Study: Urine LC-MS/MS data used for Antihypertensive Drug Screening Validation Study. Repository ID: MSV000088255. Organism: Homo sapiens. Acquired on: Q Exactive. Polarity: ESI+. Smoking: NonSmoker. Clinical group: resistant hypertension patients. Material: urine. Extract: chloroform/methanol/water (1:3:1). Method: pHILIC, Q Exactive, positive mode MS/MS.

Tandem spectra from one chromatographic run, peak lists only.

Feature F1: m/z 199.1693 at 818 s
strong (>30%): 69.0700 111.1164
medium (5-30%): 53.0026 55.0546

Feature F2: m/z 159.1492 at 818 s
strong (>30%): 72.0811 86.0838 98.0960 159.1496
medium (5-30%): 55.0547 70.0649 83.0492 88.0753 100.0754 115.1230 116.1067 142.1236
weak (<5%): 81.0696 89.9916

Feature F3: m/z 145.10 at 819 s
strong (>30%): 62.9293 121.9655
medium (5-30%): 103.9553
weak (<5%): 58.0655 100.1117

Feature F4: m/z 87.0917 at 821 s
strong (>30%): 70.0649
medium (5-30%): 53.0390 58.0655 87.0918

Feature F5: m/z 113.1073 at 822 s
strong (>30%): 70.0650 96.0809 113.1069
medium (5-30%): 53.0389 58.0655 68.0246 71.0605 72.0810 79.0545 81.0571

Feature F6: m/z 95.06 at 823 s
strong (>30%): 53.9978 54.0343 95.0601
medium (5-30%): 68.0496

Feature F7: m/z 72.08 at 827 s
strong (>30%): 72.0810
medium (5-30%): 55.0547 57.0578
weak (<5%): 53.0389 56.0498

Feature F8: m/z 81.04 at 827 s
strong (>30%): 53.9977 54.0343
weak (<5%): 62.9795

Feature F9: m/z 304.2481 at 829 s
strong (>30%): 69.0701 111.1165
medium (5-30%): 53.0025 55.0548 199.1687

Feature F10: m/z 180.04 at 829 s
strong (>30%): 56.9652
medium (5-30%): 97.9911 116.0022
weak (<5%): 74.9753 134.0124

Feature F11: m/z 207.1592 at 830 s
strong (>30%): 57.0700 89.0596
medium (5-30%): 55.0546 101.0954 107.0709 124.0867 133.0858 151.0959 165.1130

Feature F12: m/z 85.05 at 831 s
strong (>30%): 68.0247 85.0510
medium (5-30%): 58.0655 68.0496

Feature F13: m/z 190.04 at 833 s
strong (>30%): 62.9293 149.9975 167.0247
medium (5-30%): 85.0762 123.9819 149.0144 165.0085 177.0199 190.0413

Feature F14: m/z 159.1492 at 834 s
strong (>30%): 72.0810 86.0838 98.0969
medium (5-30%): 70.0655 83.0492 99.0999 115.1233 116.1067 142.1236 159.1500
weak (<5%): 55.0543

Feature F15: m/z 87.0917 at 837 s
strong (>30%): 70.0649
medium (5-30%): 53.0390 58.0656 87.0919

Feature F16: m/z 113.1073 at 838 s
strong (>30%): 70.0651 96.0809 113.1070
medium (5-30%): 58.0652 68.0246
weak (<5%): 56.0497 72.0810 81.0571 95.0600

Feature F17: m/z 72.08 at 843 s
strong (>30%): 72.0810
medium (5-30%): 55.0547 57.0578
weak (<5%): 56.0497

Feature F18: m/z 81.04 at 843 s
strong (>30%): 54.0344
medium (5-30%): 53.9977
weak (<5%): 55.9127 67.0309

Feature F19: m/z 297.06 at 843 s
strong (>30%): 100.0241 117.0402 119.0189 128.9527 135.0498 140.0555 158.0663 161.0288 184.0443 189.0241
medium (5-30%): 118.0348 137.0304 143.0196 145.0344 160.9998 163.0458 168.0493 207.0350 210.0253 212.0403 230.0508 236.7911

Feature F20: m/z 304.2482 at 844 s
strong (>30%): 69.0700 111.1164
medium (5-30%): 55.0544 199.1683
weak (<5%): 53.0027

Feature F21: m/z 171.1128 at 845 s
strong (>30%): 125.1077 171.1134
medium (5-30%): 55.0543 57.0573 72.0446 72.0810 84.0809 89.0707 100.1125 108.0804 111.0919
weak (<5%): 83.0858 86.0960

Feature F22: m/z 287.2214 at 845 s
strong (>30%): 69.0701 111.1165
medium (5-30%): 55.0547 63.4611 70.2840 79.2890 91.4130 95.5844 110.7872
weak (<5%): 57.3116

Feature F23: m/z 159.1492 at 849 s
strong (>30%): 72.0811 86.0838 98.0969 115.1228 116.1064 159.1495
medium (5-30%): 55.0547 70.0649 83.0492 100.0754
weak (<5%): 52.0270 85.0754 142.1235

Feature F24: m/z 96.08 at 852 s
strong (>30%): 81.0572 96.0809
medium (5-30%): 57.8942 81.0613

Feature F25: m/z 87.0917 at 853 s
strong (>30%): 70.0650
medium (5-30%): 53.0390 58.0656 87.0919

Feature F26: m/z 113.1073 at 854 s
strong (>30%): 70.0651 96.0810 113.1069
medium (5-30%): 53.0389 58.0657
weak (<5%): 56.0498 68.0241 81.0572

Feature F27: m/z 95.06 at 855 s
strong (>30%): 53.9978 54.0343 95.0602
medium (5-30%): 68.0496
weak (<5%): 83.0865

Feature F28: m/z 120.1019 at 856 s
strong (>30%): 58.0655 84.0810 102.0910 120.1013
medium (5-30%): 56.0498
weak (<5%): 53.0027 59.0494 67.0539

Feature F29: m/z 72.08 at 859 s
strong (>30%): 72.0810
medium (5-30%): 55.0547 57.0574
weak (<5%): 53.0389 56.0498

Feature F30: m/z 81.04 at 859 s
strong (>30%): 54.0343
medium (5-30%): 53.9977

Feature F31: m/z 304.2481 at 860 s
strong (>30%): 69.0701 111.1165
medium (5-30%): 53.0024 55.0544 199.1688
weak (<5%): 83.0851 164.9198

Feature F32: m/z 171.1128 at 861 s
strong (>30%): 125.1078 171.1134
medium (5-30%): 55.0547 57.0573 72.0446 72.0805 84.0810 89.0707 100.1115 108.0805 111.0920

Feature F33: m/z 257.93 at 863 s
strong (>30%): 212.0957 213.0984
medium (5-30%): 72.0804 142.9386
weak (<5%): 58.0655 59.0683 73.0839 90.0912 123.0108

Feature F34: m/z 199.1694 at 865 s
strong (>30%): 69.0700 111.1163
medium (5-30%): 53.0026 55.0544

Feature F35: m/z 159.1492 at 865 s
strong (>30%): 72.0811 86.0839 98.0968 115.1233 159.1494
medium (5-30%): 55.0547 70.0649 116.1067 142.1219

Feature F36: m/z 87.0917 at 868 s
strong (>30%): 70.0650
medium (5-30%): 53.0390 58.0656 87.0919

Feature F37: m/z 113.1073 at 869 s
strong (>30%): 70.0649 96.0808 113.1068
medium (5-30%): 56.0497 58.0655 72.0810
weak (<5%): 53.0389 68.0246 79.0545 81.0571

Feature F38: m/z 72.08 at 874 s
strong (>30%): 72.0810
medium (5-30%): 55.0547 57.0574
weak (<5%): 56.0498

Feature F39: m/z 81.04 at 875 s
strong (>30%): 54.0344
medium (5-30%): 53.9977

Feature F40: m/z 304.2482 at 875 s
strong (>30%): 69.0700 111.1164
medium (5-30%): 55.0543 199.1684
weak (<5%): 53.0024

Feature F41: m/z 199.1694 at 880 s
strong (>30%): 69.0700 111.1165
medium (5-30%): 53.0023 55.0544
weak (<5%): 158.1531

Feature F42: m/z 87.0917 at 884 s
strong (>30%): 70.0650
medium (5-30%): 53.0390 58.0652 87.0919

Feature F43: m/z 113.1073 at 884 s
strong (>30%): 70.0655 96.0807 113.1067
medium (5-30%): 53.0389 58.0656 72.0810 81.0571
weak (<5%): 68.0246

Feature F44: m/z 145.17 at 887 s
strong (>30%): 62.9293 121.9667
medium (5-30%): 103.9553
weak (<5%): 58.0655

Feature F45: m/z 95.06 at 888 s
strong (>30%): 53.9977 54.0342 95.0600
medium (5-30%): 68.0496

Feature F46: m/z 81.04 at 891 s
strong (>30%): 54.0343
medium (5-30%): 53.9977 75.9075
weak (<5%): 54.0696

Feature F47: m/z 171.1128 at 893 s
strong (>30%): 125.1077 171.1134
medium (5-30%): 55.0543 72.0447 72.0804 89.0707 100.1125 108.0805 111.0920
weak (<5%): 57.0578 83.0851 84.0810 113.1069 130.1586

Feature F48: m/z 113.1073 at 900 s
strong (>30%): 70.0650 96.0809 113.1068
medium (5-30%): 58.0655 72.0804
weak (<5%): 79.0544

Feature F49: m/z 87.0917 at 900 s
strong (>30%): 70.0649
medium (5-30%): 53.0390 58.0656 87.0919

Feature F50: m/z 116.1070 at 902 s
strong (>30%): 58.0656 72.0811 116.1067
medium (5-30%): 55.0548 56.0579 59.0731 73.0840 75.0998 98.0960
weak (<5%): 70.0649 74.0964

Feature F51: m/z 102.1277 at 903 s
strong (>30%): 102.1281
medium (5-30%): 58.0656 61.0398 74.0965
weak (<5%): 57.0451 57.0700 60.0443 72.0805

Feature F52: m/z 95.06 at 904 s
strong (>30%): 53.9977 54.0342 95.0600
medium (5-30%): 68.0496
weak (<5%): 51.0259

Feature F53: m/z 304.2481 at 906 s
strong (>30%): 69.0700 111.1164
medium (5-30%): 55.0544 199.1687
weak (<5%): 53.0024

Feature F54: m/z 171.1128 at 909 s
strong (>30%): 125.1075 171.1132
medium (5-30%): 55.0543 57.0573 72.0445 72.0810 83.0858 84.0809 89.0707 100.1125 108.0804 111.0919

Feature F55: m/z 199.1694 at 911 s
strong (>30%): 69.0701 111.1164
medium (5-30%): 53.0023 55.0544

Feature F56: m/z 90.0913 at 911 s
strong (>30%): 72.0810 90.0912
medium (5-30%): 55.0547 70.0656 73.0839
weak (<5%): 57.0578

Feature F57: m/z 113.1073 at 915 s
strong (>30%): 70.0650 96.0810 113.1069
medium (5-30%): 53.0389 58.0652 68.0241 81.0571
weak (<5%): 55.0543 56.0497

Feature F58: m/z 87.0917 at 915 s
strong (>30%): 70.0655
medium (5-30%): 53.0389 58.0655 87.0918

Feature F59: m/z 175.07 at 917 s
strong (>30%): 70.0650 116.0710
medium (5-30%): 60.0811 175.0703

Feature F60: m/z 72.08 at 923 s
strong (>30%): 72.0809
medium (5-30%): 55.0547 57.0578
weak (<5%): 53.0389 56.0497

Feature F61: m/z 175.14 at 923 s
strong (>30%): 70.0654 116.0708
medium (5-30%): 60.0810 175.1439

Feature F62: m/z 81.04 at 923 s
strong (>30%): 53.9976 54.0343
medium (5-30%): 73.0720

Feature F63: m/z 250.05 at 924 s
strong (>30%): 104.1064 250.0507
medium (5-30%): 60.0809 86.9879 160.9668 245.0755
